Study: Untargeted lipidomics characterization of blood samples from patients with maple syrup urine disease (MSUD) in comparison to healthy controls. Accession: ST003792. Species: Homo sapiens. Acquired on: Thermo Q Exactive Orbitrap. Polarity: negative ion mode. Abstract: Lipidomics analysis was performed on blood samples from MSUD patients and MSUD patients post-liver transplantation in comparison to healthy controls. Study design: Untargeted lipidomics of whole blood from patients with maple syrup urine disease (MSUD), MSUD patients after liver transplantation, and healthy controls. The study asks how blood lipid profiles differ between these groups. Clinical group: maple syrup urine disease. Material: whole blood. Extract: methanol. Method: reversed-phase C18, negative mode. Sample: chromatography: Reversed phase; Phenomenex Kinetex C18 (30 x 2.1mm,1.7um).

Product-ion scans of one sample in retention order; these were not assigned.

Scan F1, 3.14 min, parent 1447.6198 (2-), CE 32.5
# MZ,Rel. Int. (%)
687.544,100
283.264,52
701.512,38
281.249,33
688.548,29
419.257,18
616.472,13
702.520,11
802.559,10
284.267,7
642.486,7
437.269,6
417.242,5
282.252,4

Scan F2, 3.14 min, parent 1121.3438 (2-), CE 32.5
# MZ,Rel. Int. (%)
687.544,100
283.263,57
688.550,33
331.265,32
168.042,27
751.533,24
419.257,21
1071.546,12
1071.823,11
616.474,11
284.268,10
973.042,10
437.266,9
864.051,9

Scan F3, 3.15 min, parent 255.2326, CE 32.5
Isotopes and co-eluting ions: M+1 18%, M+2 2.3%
# MZ,Rel. Int. (%)
255.233,100

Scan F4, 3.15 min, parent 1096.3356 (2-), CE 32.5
# MZ,Rel. Int. (%)
687.545,100
281.247,57
283.265,54
688.549,45
701.517,38
168.042,34
1961.031,27
152.994,24
1132.095,24
1085.783,24
479.627,20
447.100,19
275.625,19
291.233,17

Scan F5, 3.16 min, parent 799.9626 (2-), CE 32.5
# MZ,Rel. Int. (%)
290.087,100
673.231,63
113.022,56
835.280,50
406.279,38
799.955,37
405.275,23
620.601,23
438.143,23
1255.820,22
161.044,20
748.448,20
237.950,17
329.228,13

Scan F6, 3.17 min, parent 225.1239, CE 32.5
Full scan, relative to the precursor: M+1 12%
# MZ,Rel. Int. (%)
225.124,100
182.117,40
91.567,25
169.689,4
87.398,4
89.800,3

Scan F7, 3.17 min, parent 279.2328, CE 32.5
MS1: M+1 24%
# MZ,Rel. Int. (%)
279.233,100
96.958,5

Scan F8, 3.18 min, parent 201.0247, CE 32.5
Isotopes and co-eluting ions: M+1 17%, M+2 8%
# MZ,Rel. Int. (%)
59.012,100
201.025,19
157.034,7
87.007,6
159.014,3
113.060,2

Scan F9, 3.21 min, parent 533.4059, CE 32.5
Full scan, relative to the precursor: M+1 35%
# MZ,Rel. Int. (%)
59.012,100
473.385,50
219.087,16
387.276,10
457.352,8
473.315,1
527.207,1
529.418,1
108.061,1
379.274,1
51.945,1

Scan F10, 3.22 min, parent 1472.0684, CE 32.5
# MZ,Rel. Int. (%)
279.233,100
255.233,39
714.510,17
281.249,10
303.234,6
452.279,6
196.037,4
253.217,4
140.011,3
603.985,2
908.388,2
1128.391,1
282.253,1
255.205,1

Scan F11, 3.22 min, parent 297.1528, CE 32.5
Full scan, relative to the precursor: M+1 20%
# MZ,Rel. Int. (%)
297.153,100
183.011,11

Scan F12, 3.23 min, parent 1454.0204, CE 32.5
# MZ,Rel. Int. (%)
279.233,100
303.233,87
255.233,83
304.238,22
280.237,22
132.820,16

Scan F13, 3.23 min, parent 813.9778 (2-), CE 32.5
# MZ,Rel. Int. (%)
290.088,100
673.231,55
835.281,49
113.023,43
283.266,25
813.979,13
152.994,13
438.142,12
648.632,11
392.387,11
836.287,11
303.233,10
367.358,10
290.118,9

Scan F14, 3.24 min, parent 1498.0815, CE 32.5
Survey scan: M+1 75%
# MZ,Rel. Int. (%)
303.233,100
281.248,85
279.233,55
255.233,49
764.525,15
329.248,14
140.010,9
304.238,9
305.249,8
259.243,7
738.510,7
196.037,6
279.264,5
478.296,5

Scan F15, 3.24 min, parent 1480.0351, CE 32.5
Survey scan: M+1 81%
# MZ,Rel. Int. (%)
303.233,100
279.233,76
327.233,54
255.233,54
281.248,43
746.514,27
283.242,24
196.038,23
436.286,18
714.511,17
736.467,14
446.276,14
109.074,13

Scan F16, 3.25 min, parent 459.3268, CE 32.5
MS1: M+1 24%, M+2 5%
# MZ,Rel. Int. (%)
459.326,100
51.037,5
51.035,4
217.234,3
80.057,3
161.844,3
143.102,3
56.914,3

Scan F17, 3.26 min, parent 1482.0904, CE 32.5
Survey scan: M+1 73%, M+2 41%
# MZ,Rel. Int. (%)
303.233,100
722.513,25
436.283,17
259.244,8
418.274,6
196.037,4
140.011,4
239.238,3
329.248,3
205.196,2
748.526,2
281.248,2
255.233,1

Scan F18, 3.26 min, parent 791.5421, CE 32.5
# MZ,Rel. Int. (%)
78.957,100
168.042,76
717.586,38
281.248,26
282.252,17
330.252,16
329.248,15
169.046,8
59.012,8
716.577,7
303.233,7
140.010,6
283.264,6
170.047,5

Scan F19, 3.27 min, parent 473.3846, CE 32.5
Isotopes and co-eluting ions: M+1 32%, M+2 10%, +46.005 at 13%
# MZ,Rel. Int. (%)
473.385,100
219.087,65
457.354,63
387.276,45
161.838,9
351.322,8
344.734,8
59.012,8

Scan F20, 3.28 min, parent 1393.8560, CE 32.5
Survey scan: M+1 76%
# MZ,Rel. Int. (%)
113.023,100
161.045,59
1333.835,54
101.023,45
100.039,33
1130.749,27
179.055,22
119.033,19
806.654,18
143.034,18
424.150,13
1117.673,12
1390.969,12
1052.720,12

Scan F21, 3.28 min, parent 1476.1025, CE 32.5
# MZ,Rel. Int. (%)
281.248,100
255.233,36
282.252,24
716.524,11
256.236,8
717.530,8
140.011,4
452.280,3
196.037,2
717.645,1
926.276,1
391.963,1
303.232,1
476.559,1

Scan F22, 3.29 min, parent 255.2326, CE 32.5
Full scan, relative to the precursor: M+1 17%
# MZ,Rel. Int. (%)
255.233,100
91.565,2

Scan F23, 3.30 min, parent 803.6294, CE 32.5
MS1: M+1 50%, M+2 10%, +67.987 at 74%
# MZ,Rel. Int. (%)
78.957,100
168.042,98
281.248,98
282.252,73
729.593,45
59.012,22
265.149,8
279.231,7
476.560,6
304.285,6
637.948,5
122.983,5
219.223,5
117.093,5

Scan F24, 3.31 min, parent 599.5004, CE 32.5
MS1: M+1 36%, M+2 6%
# MZ,Rel. Int. (%)
61.987,100
91.565,1
59.012,1

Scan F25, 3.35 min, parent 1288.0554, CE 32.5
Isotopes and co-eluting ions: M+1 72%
# MZ,Rel. Int. (%)
303.233,100
304.236,26
331.264,17
464.315,16
750.547,15
751.545,13
259.243,7
196.037,6
140.010,6
465.316,5
332.267,5
446.305,5
267.270,3
436.281,2

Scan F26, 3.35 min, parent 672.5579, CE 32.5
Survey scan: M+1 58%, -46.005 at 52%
# MZ,Rel. Int. (%)
555.038,100
286.975,95
59.012,94
633.533,84
612.538,83
96.989,80
140.863,78
450.216,76
231.876,73
52.943,67
57.891,65
58.970,59
68.971,59

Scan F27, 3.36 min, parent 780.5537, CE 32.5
# MZ,Rel. Int. (%)
331.262,100
332.269,88
303.234,50
59.012,37
297.280,33
330.255,31
333.272,31
427.301,24
329.248,24
778.888,23
78.958,22
154.879,22
420.108,22
466.929,21

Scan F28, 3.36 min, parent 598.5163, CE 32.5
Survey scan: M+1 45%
# MZ,Rel. Int. (%)
61.987,100
59.012,12
538.520,5
280.265,5

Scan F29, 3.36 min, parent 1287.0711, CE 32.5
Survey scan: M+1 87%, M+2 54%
# MZ,Rel. Int. (%)
303.233,100
750.546,22
464.317,13
331.267,9
259.244,7
140.010,6
446.305,5
196.037,5
267.270,3
586.839,2
150.963,2

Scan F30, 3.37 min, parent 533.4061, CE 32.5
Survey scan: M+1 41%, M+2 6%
# MZ,Rel. Int. (%)
59.012,100
473.385,54
219.088,13
387.277,10
457.356,7
335.304,3
387.069,2

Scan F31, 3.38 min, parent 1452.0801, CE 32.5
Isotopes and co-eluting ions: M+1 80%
# MZ,Rel. Int. (%)
303.233,100
281.248,90
931.106,50
210.040,41

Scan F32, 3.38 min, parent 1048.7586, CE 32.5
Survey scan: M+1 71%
# MZ,Rel. Int. (%)
283.264,100
152.995,45
78.957,27
419.257,27
303.233,21
437.267,15
723.497,12
439.227,4
96.968,3
259.243,2
457.231,1
891.095,1
1042.633,1
357.017,1

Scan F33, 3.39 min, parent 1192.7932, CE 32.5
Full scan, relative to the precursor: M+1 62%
# MZ,Rel. Int. (%)
101.023,100
89.023,97
221.067,91
179.055,79
161.044,72
113.023,53
143.034,53
808.673,45
119.034,36
646.618,30
1132.787,24
970.723,20
85.028,18
87.007,17

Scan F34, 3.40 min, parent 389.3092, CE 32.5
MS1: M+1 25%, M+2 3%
# MZ,Rel. Int. (%)
59.012,100
379.140,1

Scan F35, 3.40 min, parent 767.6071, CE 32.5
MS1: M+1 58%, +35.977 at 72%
# MZ,Rel. Int. (%)
78.958,100
140.011,99
767.606,31
304.236,23
303.233,21
283.264,19
332.269,16
284.269,13
487.354,12
331.263,8
205.764,7
59.012,7
199.054,6
74.091,6

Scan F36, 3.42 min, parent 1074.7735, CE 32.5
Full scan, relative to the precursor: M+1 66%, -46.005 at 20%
# MZ,Rel. Int. (%)
283.264,100
152.994,52
419.255,41
78.958,31
303.233,12
334.319,10
541.210,10
416.118,8
88.039,8
128.043,8

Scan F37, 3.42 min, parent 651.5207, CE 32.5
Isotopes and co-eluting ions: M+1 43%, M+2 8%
# MZ,Rel. Int. (%)
59.012,100
591.558,3
337.334,2
336.327,1

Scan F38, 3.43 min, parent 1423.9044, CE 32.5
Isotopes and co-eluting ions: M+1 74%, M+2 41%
# MZ,Rel. Int. (%)
331.263,100
113.023,59
1363.883,46
161.044,31
332.269,26
100.039,25
220.082,23
677.616,22
101.023,21
464.312,20
1160.809,19
988.716,19
942.187,19
1018.828,18

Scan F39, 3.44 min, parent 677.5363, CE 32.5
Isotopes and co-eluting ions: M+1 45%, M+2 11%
# MZ,Rel. Int. (%)
59.012,100
617.574,2
112.984,1
389.364,1

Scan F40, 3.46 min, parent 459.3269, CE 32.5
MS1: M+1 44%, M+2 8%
# MZ,Rel. Int. (%)
459.327,100
51.037,4
59.013,2

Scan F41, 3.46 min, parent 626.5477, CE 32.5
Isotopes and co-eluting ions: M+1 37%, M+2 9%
# MZ,Rel. Int. (%)
61.987,100
59.012,12
308.296,5
566.551,5
265.254,2

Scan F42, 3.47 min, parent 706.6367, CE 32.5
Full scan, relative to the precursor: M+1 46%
# MZ,Rel. Int. (%)
59.012,100
646.612,54
390.375,51
61.987,35
237.222,22
263.237,11
347.332,10
364.358,10
87.007,9
392.386,8
614.581,7
264.874,6
104.086,5
74.931,5

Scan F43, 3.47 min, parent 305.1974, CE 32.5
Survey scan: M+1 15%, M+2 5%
# MZ,Rel. Int. (%)
219.087,100
305.197,80
289.166,55
59.012,25
141.016,19

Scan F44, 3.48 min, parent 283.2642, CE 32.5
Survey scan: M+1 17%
# MZ,Rel. Int. (%)
283.264,100
145.824,1

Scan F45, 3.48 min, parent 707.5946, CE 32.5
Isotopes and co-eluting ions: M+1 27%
# MZ,Rel. Int. (%)
61.987,100
59.012,7
647.615,3
391.377,2
390.373,2

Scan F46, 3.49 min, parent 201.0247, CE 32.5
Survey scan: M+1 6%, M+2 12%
# MZ,Rel. Int. (%)
59.012,100
201.025,18
87.007,9
157.034,8
113.059,3
159.015,3
138.082,2

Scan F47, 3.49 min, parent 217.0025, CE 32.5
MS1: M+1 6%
# MZ,Rel. Int. (%)
59.012,100
174.992,33
217.003,25
80.116,3

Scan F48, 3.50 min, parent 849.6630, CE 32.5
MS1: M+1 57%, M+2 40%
# MZ,Rel. Int. (%)
168.042,100
78.957,98
799.671,54
571.785,2
425.946,2
518.107,2
377.675,2
75.086,2

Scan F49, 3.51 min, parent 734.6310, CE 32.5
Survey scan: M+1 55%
# MZ,Rel. Int. (%)
89.023,100
61.987,4
726.414,1

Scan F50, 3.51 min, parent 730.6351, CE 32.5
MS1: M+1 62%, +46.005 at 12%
# MZ,Rel. Int. (%)
59.012,100
416.390,60
670.617,48
414.373,20
235.206,17
261.222,13
390.376,10
281.249,10
373.347,9
78.957,7
255.233,7
83.024,7
283.261,6
311.296,5

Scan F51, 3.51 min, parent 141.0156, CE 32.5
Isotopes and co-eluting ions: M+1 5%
# MZ,Rel. Int. (%)
59.012,100
91.569,1

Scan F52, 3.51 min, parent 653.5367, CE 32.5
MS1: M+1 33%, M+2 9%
# MZ,Rel. Int. (%)
59.012,100
593.572,13
337.331,5
563.563,4
336.326,3
326.328,3
335.816,3
60.016,3
307.307,3
137.850,3
130.890,2
301.692,2

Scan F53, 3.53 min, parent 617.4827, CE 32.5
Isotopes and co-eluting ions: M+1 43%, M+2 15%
# MZ,Rel. Int. (%)
363.185,100
601.450,95
531.373,69
58.036,7

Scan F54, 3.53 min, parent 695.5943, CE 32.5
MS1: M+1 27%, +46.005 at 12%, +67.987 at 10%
# MZ,Rel. Int. (%)
61.987,100
59.012,11
403.679,3
625.168,3
677.288,3
101.082,2
69.011,2

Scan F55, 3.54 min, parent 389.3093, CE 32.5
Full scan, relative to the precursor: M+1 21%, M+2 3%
# MZ,Rel. Int. (%)
59.012,100
91.565,5

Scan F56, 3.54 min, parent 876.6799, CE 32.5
# MZ,Rel. Int. (%)
78.957,100
168.042,79
61.987,57
802.686,51
801.675,10
169.046,9
255.233,7
170.047,5
122.984,3
800.673,3
80.962,3
799.663,3
826.690,2
96.968,2

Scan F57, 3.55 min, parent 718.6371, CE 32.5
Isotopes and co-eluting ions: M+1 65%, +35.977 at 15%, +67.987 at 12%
# MZ,Rel. Int. (%)
59.012,100
658.614,32
251.238,25
151.991,20
247.887,20
515.697,20
53.064,18

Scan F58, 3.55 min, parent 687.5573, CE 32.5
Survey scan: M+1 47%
# MZ,Rel. Int. (%)
59.012,100
661.784,4
455.505,4
142.148,3
376.099,3
75.048,3
163.059,3
97.113,3
70.979,3

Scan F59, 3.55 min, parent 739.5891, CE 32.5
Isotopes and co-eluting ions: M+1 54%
# MZ,Rel. Int. (%)
59.012,100
89.023,12
184.019,5
82.040,5
404.237,5
375.997,4
117.054,4
59.069,3

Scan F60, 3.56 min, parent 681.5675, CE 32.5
# MZ,Rel. Int. (%)
59.012,100
621.603,21
365.362,19
364.358,15
237.222,9
322.319,6
238.226,5
321.316,5
263.238,5
338.344,4
264.241,4
60.016,3
340.331,3
339.346,3

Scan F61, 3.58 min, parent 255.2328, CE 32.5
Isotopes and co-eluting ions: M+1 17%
# MZ,Rel. Int. (%)
255.233,100
255.288,1
255.177,1
255.191,1

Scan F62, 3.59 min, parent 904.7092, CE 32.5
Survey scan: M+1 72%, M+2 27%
# MZ,Rel. Int. (%)
78.957,100
255.233,75
168.042,69
830.718,54
367.357,25
829.714,16
827.700,15
80.962,11
800.663,8
807.758,7
169.045,7
170.047,7
308.694,6
89.023,6

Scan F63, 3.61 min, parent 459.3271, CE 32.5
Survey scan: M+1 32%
# MZ,Rel. Int. (%)
459.327,100
51.037,4
86.024,4
59.012,3
245.251,3
195.157,3
51.035,3
184.123,3
57.908,2

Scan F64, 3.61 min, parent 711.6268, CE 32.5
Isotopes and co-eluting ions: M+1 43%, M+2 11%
# MZ,Rel. Int. (%)
61.987,100
59.012,4
651.643,1

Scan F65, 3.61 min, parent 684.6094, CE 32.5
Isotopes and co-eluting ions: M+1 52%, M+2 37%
# MZ,Rel. Int. (%)
59.012,100
61.987,14
551.135,12
62.071,7

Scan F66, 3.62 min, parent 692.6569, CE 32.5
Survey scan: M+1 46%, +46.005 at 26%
# MZ,Rel. Int. (%)
59.012,100
632.637,2

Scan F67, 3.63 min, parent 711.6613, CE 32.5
# MZ,Rel. Int. (%)
61.987,100
59.012,8
651.646,4
393.394,3
392.389,1
394.399,1

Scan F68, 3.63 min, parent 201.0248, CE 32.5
# MZ,Rel. Int. (%)
59.012,100
201.025,19
157.034,7
87.007,6
113.059,3
159.014,2

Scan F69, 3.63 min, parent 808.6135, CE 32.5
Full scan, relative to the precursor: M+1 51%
# MZ,Rel. Int. (%)
115.919,100
158.974,52
100.932,44
449.909,5
533.875,5
443.529,5
684.090,5
438.970,4
320.797,4
204.111,4
59.012,4

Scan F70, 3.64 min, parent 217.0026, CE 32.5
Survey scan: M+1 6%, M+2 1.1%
# MZ,Rel. Int. (%)
59.012,100
174.992,36
217.003,25
132.981,2
189.865,1
66.097,1
51.038,1

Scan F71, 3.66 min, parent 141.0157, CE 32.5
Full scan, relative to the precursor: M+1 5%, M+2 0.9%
# MZ,Rel. Int. (%)
59.012,100

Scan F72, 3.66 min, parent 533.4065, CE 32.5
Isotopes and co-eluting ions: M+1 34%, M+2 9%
# MZ,Rel. Int. (%)
59.012,100
473.385,51
219.087,17
457.354,11
387.272,8
140.107,3
379.182,3

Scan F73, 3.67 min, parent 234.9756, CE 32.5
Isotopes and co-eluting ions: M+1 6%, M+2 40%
# MZ,Rel. Int. (%)
59.012,100
207.952,6
148.937,4
234.975,4
131.971,3
175.963,2
83.982,2
118.853,2
57.033,2

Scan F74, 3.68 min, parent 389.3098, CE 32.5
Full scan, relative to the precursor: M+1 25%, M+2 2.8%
# MZ,Rel. Int. (%)
59.012,100
91.565,1

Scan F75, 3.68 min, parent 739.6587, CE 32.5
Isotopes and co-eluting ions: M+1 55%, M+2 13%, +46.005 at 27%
# MZ,Rel. Int. (%)
61.987,100
59.012,12
679.684,7
168.042,3
421.422,3
353.687,3
584.052,3
222.212,3
373.115,3
424.442,3
153.863,2
73.981,2

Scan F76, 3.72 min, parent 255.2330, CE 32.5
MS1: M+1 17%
# MZ,Rel. Int. (%)
255.233,100
255.288,1

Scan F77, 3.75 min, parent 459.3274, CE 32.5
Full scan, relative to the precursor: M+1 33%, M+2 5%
# MZ,Rel. Int. (%)
459.327,100
51.037,4
51.035,2
160.907,2
169.153,2
59.012,2
68.950,2

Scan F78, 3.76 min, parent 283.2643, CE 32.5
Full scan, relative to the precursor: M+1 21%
# MZ,Rel. Int. (%)
283.264,100
91.564,1

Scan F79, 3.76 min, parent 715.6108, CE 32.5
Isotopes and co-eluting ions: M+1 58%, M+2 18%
# MZ,Rel. Int. (%)
59.012,100
409.729,3
97.035,3
236.253,3
247.109,3
326.116,3
156.923,3
98.042,3

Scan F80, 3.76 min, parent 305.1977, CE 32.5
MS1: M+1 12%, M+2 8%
# MZ,Rel. Int. (%)
219.087,100
305.197,91
289.166,53
141.015,31
59.012,29
280.753,5

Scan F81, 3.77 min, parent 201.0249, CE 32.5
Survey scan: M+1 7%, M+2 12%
# MZ,Rel. Int. (%)
59.012,100
201.025,20
87.007,11
157.035,7
159.014,3
113.060,2
139.111,2
99.925,2
169.136,1

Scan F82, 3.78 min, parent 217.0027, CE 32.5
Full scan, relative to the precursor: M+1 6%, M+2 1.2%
# MZ,Rel. Int. (%)
59.012,100
174.991,37
217.003,29
61.987,9
170.886,4
132.981,3
109.914,2
137.893,2
118.129,2
143.071,2

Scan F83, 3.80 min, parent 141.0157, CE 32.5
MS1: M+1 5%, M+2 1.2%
# MZ,Rel. Int. (%)
59.012,100

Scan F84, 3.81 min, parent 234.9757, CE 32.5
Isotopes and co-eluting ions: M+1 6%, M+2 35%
# MZ,Rel. Int. (%)
59.012,100
207.951,7
131.971,3
148.938,3
234.975,3
175.962,2
216.256,2
55.944,1

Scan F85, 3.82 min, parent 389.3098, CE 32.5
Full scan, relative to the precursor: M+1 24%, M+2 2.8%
# MZ,Rel. Int. (%)
59.012,100

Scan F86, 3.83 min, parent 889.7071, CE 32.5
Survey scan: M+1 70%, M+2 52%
# MZ,Rel. Int. (%)
648.522,100
215.904,93
606.319,92
196.039,87
553.834,83
154.932,83
105.915,79
268.745,79
264.073,77
70.082,74

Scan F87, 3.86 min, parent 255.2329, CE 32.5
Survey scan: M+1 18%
# MZ,Rel. Int. (%)
255.233,100
255.190,1
255.288,1

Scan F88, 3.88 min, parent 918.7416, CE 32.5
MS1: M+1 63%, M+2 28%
# MZ,Rel. Int. (%)
255.233,100
115.723,39
73.113,36
142.429,36
172.630,33
554.875,32
99.161,31
192.161,30
206.501,29
91.565,29
96.727,28
92.166,26

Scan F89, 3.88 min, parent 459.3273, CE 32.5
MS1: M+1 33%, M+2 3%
# MZ,Rel. Int. (%)
459.327,100
51.037,6
129.053,4
401.029,3
245.265,3
296.327,3
161.066,2

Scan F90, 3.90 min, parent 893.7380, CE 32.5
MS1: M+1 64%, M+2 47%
# MZ,Rel. Int. (%)
347.299,100
198.820,86
112.882,83
71.955,80
70.879,78
67.070,70

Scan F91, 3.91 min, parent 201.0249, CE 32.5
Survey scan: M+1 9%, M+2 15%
# MZ,Rel. Int. (%)
59.012,100
201.025,19
87.007,12
157.035,9
113.060,4
159.014,4
139.112,2
157.086,1
139.075,1
